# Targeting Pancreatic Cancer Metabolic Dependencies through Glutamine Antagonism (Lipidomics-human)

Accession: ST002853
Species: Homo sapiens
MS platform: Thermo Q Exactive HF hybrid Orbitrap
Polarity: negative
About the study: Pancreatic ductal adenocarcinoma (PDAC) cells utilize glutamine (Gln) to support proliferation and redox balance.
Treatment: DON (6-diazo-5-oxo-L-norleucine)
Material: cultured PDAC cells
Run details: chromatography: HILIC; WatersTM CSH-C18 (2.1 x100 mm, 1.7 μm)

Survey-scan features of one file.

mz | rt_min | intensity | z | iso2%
164.1081 | 6.64 | 5.2e4 | - | -
77.7328 | 6.67 | 2.5e4 | - | -
157.1227 | 6.67 | 2.5e4 | - | -
265.0433 | 6.67 | 2.3e4 | - | -
167.0563 | 6.67 | 2.1e4 | - | -
164.0321 | 6.69 | 1.1e5 | - | -
125.8985 | 6.69 | 4.5e4 | - | -
77.7557 | 6.71 | 2.6e4 | - | -
77.7336 | 6.71 | 2.3e4 | - | -
279.0381 | 6.74 | 7.4e4 | - | -
94.9963 | 6.74 | 7.0e4 | - | -
135.9696 | 6.74 | 3.5e4 | - | -
126.9036 | 6.74 | 3.1e4 | - | -
94.9630 | 6.76 | 7.2e4 | - | -
170.9961 | 6.76 | 5.9e4 | - | -
77.7548 | 6.76 | 2.6e4 | - | -
310.0273 | 6.76 | 2.4e4 | - | -
148.0510 | 6.76 | 2.2e4 | - | -
265.0821 | 6.78 | 1.0e5 | 1 | -
74.0236 | 6.78 | 3.8e4 | - | -
418.1665 | 6.78 | 2.5e4 | - | -
167.0565 | 6.78 | 2.4e4 | - | -
77.7562 | 6.78 | 2.2e4 | - | -
168.0489 | 6.78 | 2.2e4 | - | -
132.0554 | 6.80 | 9.4e4 | - | -
121.0506 | 6.80 | 6.1e4 | - | -
131.0349 | 6.80 | 5.8e4 | - | -
120.0441 | 6.80 | 5.3e4 | - | -
174.0574 | 6.80 | 4.3e4 | - | -
174.1404 | 6.80 | 4.1e4 | - | -
77.7546 | 6.80 | 4.0e4 | - | -
107.0432 | 6.80 | 3.5e4 | - | -
77.7324 | 6.80 | 3.5e4 | - | -
121.4744 | 6.80 | 3.4e4 | - | -
157.0510 | 6.80 | 2.9e4 | - | -
165.1132 | 6.80 | 2.9e4 | - | -
213.0884 | 6.80 | 2.5e4 | - | -
328.0440 | 6.80 | 2.4e4 | - | -
189.0768 | 6.80 | 2.1e4 | - | -
185.0810 | 6.80 | 2.1e4 | - | -
144.0554 | 6.80 | 2.0e4 | - | -
121.4977 | 6.83 | 4.8e4 | - | -
165.0355 | 6.83 | 3.6e4 | - | -
121.4758 | 6.83 | 3.2e4 | - | -
77.7213 | 6.83 | 2.7e4 | - | -
238.1267 | 6.83 | 2.5e4 | - | -
77.7673 | 6.83 | 2.5e4 | - | -
76.9566 | 6.83 | 2.4e4 | - | -
121.5189 | 6.83 | 2.3e4 | - | -
91.0050 | 6.83 | 2.2e4 | - | -
163.5733 | 6.83 | 2.2e4 | - | -
199.0755 | 6.83 | 2.1e4 | - | -
164.5702 | 6.83 | 2.1e4 | - | -
169.0973 | 6.85 | 8.2e4 | 1 | -
121.4520 | 6.85 | 5.0e4 | - | -
127.0497 | 6.85 | 3.4e4 | - | -
181.0501 | 6.85 | 3.4e4 | - | -
121.4300 | 6.85 | 2.1e4 | - | -
134.8634 | 6.85 | 2.1e4 | - | -
77.7316 | 6.85 | 2.0e4 | - | -
173.0947 | 6.87 | 1.4e5 | - | -
204.0634 | 6.87 | 1.1e5 | 1 | -
361.1586 | 6.87 | 5.6e4 | 1 | -
199.0368 | 6.87 | 4.6e4 | - | -
121.4525 | 6.87 | 4.4e4 | - | -
156.0741 | 6.87 | 4.3e4 | - | -
346.5499 | 6.87 | 4.0e4 | 2 | -
77.7551 | 6.87 | 3.6e4 | - | -
348.0631 | 6.87 | 3.0e4 | - | -
118.0399 | 6.87 | 2.8e4 | - | -
391.1237 | 6.87 | 2.3e4 | - | -
111.0074 | 6.87 | 2.3e4 | - | -
205.0279 | 6.89 | 1.2e5 | 1 | -
238.0388 | 6.89 | 6.2e4 | 1 | -
121.4963 | 6.89 | 5.0e4 | - | -
258.9201 | 6.89 | 4.3e4 | - | -
116.0340 | 6.89 | 3.9e4 | - | -
148.0468 | 6.89 | 2.9e4 | - | -
132.0554 | 6.91 | 9.7e4 | - | -
131.0348 | 6.91 | 5.8e4 | - | -
121.0507 | 6.91 | 5.0e4 | - | -
145.0503 | 6.91 | 4.7e4 | - | -
171.0665 | 6.91 | 4.1e4 | - | -
77.7329 | 6.91 | 3.5e4 | - | -
157.1221 | 6.91 | 3.4e4 | - | -
157.0502 | 6.91 | 3.0e4 | - | -
111.0078 | 6.91 | 2.7e4 | - | -
106.0591 | 6.91 | 2.6e4 | - | -
147.0661 | 6.91 | 2.4e4 | - | -
121.4306 | 6.91 | 2.3e4 | - | -
186.0776 | 6.91 | 2.3e4 | - | -
122.0344 | 6.91 | 2.1e4 | - | -
130.0403 | 6.91 | 2.0e4 | - | -
164.1461 | 6.91 | 2.0e4 | - | -
170.9960 | 6.94 | 6.4e4 | - | -
132.8665 | 6.94 | 5.6e4 | - | -
121.4535 | 6.94 | 4.7e4 | - | -
360.0703 | 6.94 | 4.2e4 | - | -
127.0502 | 6.94 | 3.7e4 | - | -
77.7555 | 6.94 | 3.6e4 | - | -
